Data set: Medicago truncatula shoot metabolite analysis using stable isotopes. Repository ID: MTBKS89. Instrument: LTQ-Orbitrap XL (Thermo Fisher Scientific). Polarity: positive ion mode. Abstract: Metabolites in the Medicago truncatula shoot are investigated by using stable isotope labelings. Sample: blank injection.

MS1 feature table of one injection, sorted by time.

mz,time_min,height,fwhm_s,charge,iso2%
298.274,48.18,1.8e5,15,1,-
272.259,48.21,4.2e4,25,1,-
590.427,48.21,3.6e4,25,1,-
631.274,48.28,8.1e4,13,1,-
626.318,48.28,7.2e4,13,1,-
459.236,48.31,3.5e4,36,-,-
226.159,48.49,1.1e5,11,1,-
870.602,48.49,4.5e4,360,-,-
651.242,48.59,1.4e5,13,1,-
646.287,48.59,1.1e5,13,1,-
425.374,48.59,3.3e4,28,1,-
443.241,48.92,4.6e4,13,-,-
284.295,48.99,1.9e5,26,1,-
391.285,49.07,2.2e5,38,1,-
425.215,49.10,5.9e4,18,1,-
286.274,49.29,3.3e4,14,-,-
587.362,49.40,3.3e4,43,1,-
310.311,49.44,1.6e5,27,1,-
504.325,49.44,1.2e5,40,1,-
532.356,49.44,6.3e4,40,1,-
368.426,49.44,3.5e4,25,1,-
965.416,49.44,3.4e4,16,1,-
509.280,49.51,3.7e4,45,-,-
702.500,49.51,3.3e4,16,1,-
487.298,49.55,5.1e4,45,-,-
612.181,49.66,4.4e4,181,-,-
610.185,49.70,1.6e5,190,-,-
443.241,49.70,5.2e4,18,1,-
658.475,49.74,5.2e4,13,1,-
651.242,49.85,2.0e5,11,1,6
646.287,49.85,1.5e5,11,1,-
124.087,49.85,1.3e5,1218,-,-
337.144,49.85,6.6e4,14,-,-
463.131,49.85,6.1e4,11,-,-
614.448,49.89,5.6e4,14,1,-
611.184,49.96,5.6e4,180,-,-
644.495,50.04,4.7e4,14,1,-
570.422,50.12,4.0e4,16,-,-
451.151,50.12,3.5e4,12,-,-
600.469,50.19,5.3e4,14,1,-
702.215,50.23,2.5e5,27,1,30
556.443,50.34,8.2e4,14,1,-
715.511,50.34,7.7e4,713,-,-
690.508,50.46,1.3e5,770,-,-
512.417,50.50,1.0e5,14,1,-
965.416,50.50,5.0e4,18,1,-
286.274,50.50,3.3e4,14,-,-
468.390,50.61,1.1e5,12,1,-
985.384,50.61,8.4e4,14,1,20
473.346,50.65,4.6e4,12,1,-
424.364,50.77,9.9e4,14,1,-
429.319,50.77,7.4e4,14,1,-
385.293,50.85,4.9e4,14,-,-
380.338,50.89,6.3e4,14,-,-
702.553,50.89,5.2e4,178,-,-
445.257,50.89,3.6e4,16,1,-
728.524,50.93,1.2e5,306,-,-
341.267,50.93,3.7e4,14,-,-
865.363,50.96,6.4e4,16,1,11
666.641,50.96,4.6e4,201,-,-
860.407,50.96,3.6e4,19,1,-
336.311,50.96,3.5e4,14,-,-
885.332,51.12,6.4e4,12,1,-
729.527,51.16,5.7e4,243,-,-
880.376,51.16,3.7e4,12,1,-
336.327,51.36,4.1e4,24,1,-
415.043,51.44,9.8e4,24,1,36
353.121,51.44,4.8e4,15,-,-
767.158,51.44,3.4e4,12,-,-
427.246,51.48,2.2e5,12,1,-
422.291,51.48,8.9e4,15,1,-
405.264,51.48,7.5e4,12,1,-
280.264,51.60,1.2e5,12,1,-
985.385,51.64,8.6e4,14,1,14
720.564,51.76,4.0e4,160,1,-
741.469,51.80,4.8e4,113,-,-
445.257,51.80,4.0e4,19,1,-
850.252,51.80,3.7e4,60,-,-
760.202,51.84,9.7e4,63,1,-
865.363,52.00,1.1e5,17,1,14
860.408,52.00,5.3e4,15,1,-
336.327,52.04,9.9e4,15,1,-
376.319,52.04,3.8e4,15,-,-
762.199,52.04,3.8e4,66,-,-
461.385,52.04,3.5e4,161,-,-
880.377,52.12,6.3e4,12,1,-
885.332,52.17,1.9e5,15,1,15
422.291,52.25,5.0e4,15,1,-
725.519,52.45,1.2e5,233,1,-
711.540,52.45,5.7e4,288,1,-
427.246,52.49,1.8e5,44,1,-
709.524,52.49,1.4e5,293,1,-
701.236,52.49,1.1e5,54,-,-
415.194,52.49,4.3e4,351,-,-
471.221,52.53,3.8e4,395,-,-
413.179,52.53,3.3e4,362,-,-
700.235,52.61,2.3e5,52,-,-
461.330,52.61,4.9e4,114,-,-
702.232,52.65,7.1e4,52,-,-
554.177,52.74,3.6e5,12,1,25
371.102,52.74,1.4e5,12,1,15
537.150,52.74,6.6e4,12,-,-
519.140,52.74,3.5e4,12,-,-
429.262,52.82,5.3e4,17,1,-
361.235,52.94,3.3e4,13,-,-
445.257,53.03,4.5e4,17,1,-
374.304,53.07,1.3e5,20,1,-
352.322,53.07,5.2e4,20,1,-
885.332,53.15,1.3e5,15,1,14
880.376,53.15,3.6e4,12,1,-
1099.453,53.62,5.8e4,15,1,22
1119.422,53.70,3.9e4,13,1,29
848.660,54.03,7.2e4,150,1,-
707.508,54.49,1.9e5,280,-,-
826.678,54.49,1.3e5,157,1,-
1054.299,54.49,5.7e4,282,-,-
1099.453,54.66,4.1e4,15,1,-
1119.421,54.74,6.2e4,15,1,30
1056.297,54.82,3.9e4,277,-,-
256.264,54.86,4.6e4,15,-,-
1055.299,54.95,5.3e4,268,-,-
584.474,55.03,3.6e4,17,-,-
282.280,55.24,5.6e5,17,1,2
496.422,55.24,3.3e4,15,1,-
628.196,55.40,5.8e5,15,1,27
371.102,55.40,6.5e4,15,1,16
832.296,55.53,4.5e4,77,-,-
850.253,55.94,1.2e6,27,1,60
855.208,55.94,1.2e5,27,1,46
680.482,55.98,1.1e5,58,-,-
371.102,55.98,5.5e4,62,-,-
776.234,56.02,2.1e5,19,1,34
102.919,56.10,1.1e5,17,-,-
763.519,56.14,8.6e4,58,1,14
681.485,56.14,4.8e4,60,1,-
102.697,56.22,2.1e5,22,-,-
102.808,56.26,1.9e5,26,-,-
471.106,56.26,9.1e4,17,1,45
930.264,56.26,6.5e4,50,1,-
924.271,56.34,3.7e6,53,1,78
929.227,56.34,4.8e5,60,-,-
931.225,56.34,2.7e5,58,-,-
102.697,56.34,2.3e5,31,-,-
102.919,56.34,1.6e5,38,-,-
954.300,56.42,4.2e4,53,1,24
930.227,56.46,3.7e5,58,-,-
929.266,56.46,2.2e5,50,-,-
102.808,56.46,1.9e5,26,-,-
103.030,56.46,8.0e4,43,-,-
952.302,56.46,7.9e4,53,-,-
939.288,56.46,6.9e4,55,1,-
889.234,56.46,5.1e4,48,-,-
693.529,56.86,2.7e5,39,-,-
